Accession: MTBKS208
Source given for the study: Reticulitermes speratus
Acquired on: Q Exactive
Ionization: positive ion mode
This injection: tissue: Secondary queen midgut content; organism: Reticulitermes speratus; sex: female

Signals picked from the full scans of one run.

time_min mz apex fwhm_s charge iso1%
19.36 832.2408 2.7e4 62 - -
19.39 609.3887 4.9e4 43 - -
19.39 335.2219 2.8e4 54 - -
19.39 377.0184 2.7e4 85 - -
19.39 386.2536 2.4e4 117 - -
19.44 277.9099 2.6e4 8 - -
19.49 271.1441 2.3e4 31 - -
19.52 513.8426 3.3e4 53 - -
19.52 291.9905 2.7e4 46 - -
19.52 784.4907 2.6e4 34 - -
19.54 687.2017 2.3e4 20 - -
19.54 746.5626 2.3e4 17 - -
19.60 308.0130 2.7e4 121 - -
19.60 565.3630 2.2e4 12 - -
19.63 338.0090 2.6e4 166 - -
19.63 414.1732 2.5e4 55 - -
19.63 468.4048 2.4e4 21 - -
19.65 431.3843 9.7e4 10 - -
19.65 379.2489 4.8e4 37 - -
19.65 226.1802 4.1e4 12 - -
19.65 271.2267 3.4e4 12 - -
19.65 349.9972 2.7e4 186 - -
19.72 254.2116 2.2e4 36 - -
19.75 425.9142 2.5e4 13 - -
19.80 512.3309 3.7e4 18 - -
19.80 350.8926 2.7e4 59 - -
19.80 272.9974 2.6e4 69 - -
19.85 272.0107 2.8e4 69 - -
19.85 345.9400 2.4e4 23 - -
19.88 323.9571 2.9e4 76 - -
19.88 282.9048 2.9e4 87 - -
19.88 392.9939 2.8e4 18 - -
19.88 380.9483 2.6e4 146 - -
19.91 320.2068 2.5e4 42 - -
19.93 429.4049 3.9e4 15 - -
19.93 480.2345 2.8e4 7 - -
19.96 256.2633 2.4e4 114 - -
19.99 304.3065 2.8e4 95 - -
20.01 339.3450 5.7e4 46 - -
20.01 226.0121 2.7e4 21 - -
20.01 335.0328 2.6e4 41 - -
20.01 304.3028 2.2e4 35 - -
20.12 330.9158 2.3e4 21 - -
20.15 406.3291 7.2e4 44 - -
20.15 332.0682 3.5e4 30 - -
20.15 415.3418 2.7e4 11 - -
20.18 422.3031 6.4e4 53 1 33
20.21 385.3507 9.5e4 54 - -
20.21 269.2111 5.1e4 54 - -
20.21 338.9075 2.4e4 79 - -
20.24 446.1209 2.4e4 28 - -
20.26 241.1223 2.4e4 90 - -
20.32 466.3294 1.1e5 11 1 23
20.34 828.5167 2.8e4 80 - -
20.34 395.2767 2.7e4 147 - -
20.34 401.7636 2.5e4 28 - -
20.40 359.9936 4.2e4 121 - -
20.40 555.3538 2.6e4 85 - -
20.40 394.3528 2.3e4 102 - -
20.44 309.0554 2.3e4 24 - -
20.47 681.2534 2.8e4 79 - -
20.47 960.5961 2.7e4 36 - -
20.50 476.3066 3.0e4 95 - -
20.56 373.2879 7.7e4 10 1 29
20.56 386.2537 3.2e4 75 - -
20.56 307.2561 2.3e4 51 - -
20.58 441.8885 2.3e4 93 - -
20.61 371.3156 2.7e4 205 - -
20.61 241.2036 2.2e4 36 - -
20.63 274.2740 2.5e4 13 - -
20.63 293.9614 2.3e4 55 - -
20.67 436.3421 3.2e4 35 - -
20.67 355.2842 3.1e4 19 - -
20.67 350.8922 2.5e4 34 - -
20.69 744.5840 3.5e4 7 - -
20.69 794.3247 3.2e4 19 - -
20.72 249.1848 2.5e4 77 - -
20.75 226.1802 4.2e4 14 - -
20.75 255.9441 3.0e4 16 - -
20.75 307.9768 2.6e4 219 - -
20.75 343.3026 2.3e4 131 - -
20.78 431.3843 1.0e5 11 - -
20.78 678.4711 7.3e4 24 - -
20.78 271.2267 3.6e4 16 - -
20.78 300.0241 2.8e4 28 - -
20.78 243.1956 2.2e4 17 - -
20.82 408.3083 1.2e5 11 1 27
20.82 359.9470 2.3e4 29 - -
20.85 436.3785 2.7e4 9 - -
20.87 491.4572 2.7e4 6 - -
20.90 222.1125 3.4e4 90 - -
20.90 286.9266 2.5e4 225 - -
20.90 700.5568 2.5e4 8 - -
20.90 288.9931 2.4e4 58 - -
20.93 325.2920 1.0e5 104 - -
20.93 679.4742 3.0e4 25 - -
20.93 828.5163 2.4e4 8 - -
20.95 357.9271 4.1e4 47 - -
20.95 311.9456 2.6e4 60 - -
20.95 305.2423 2.5e4 13 - -
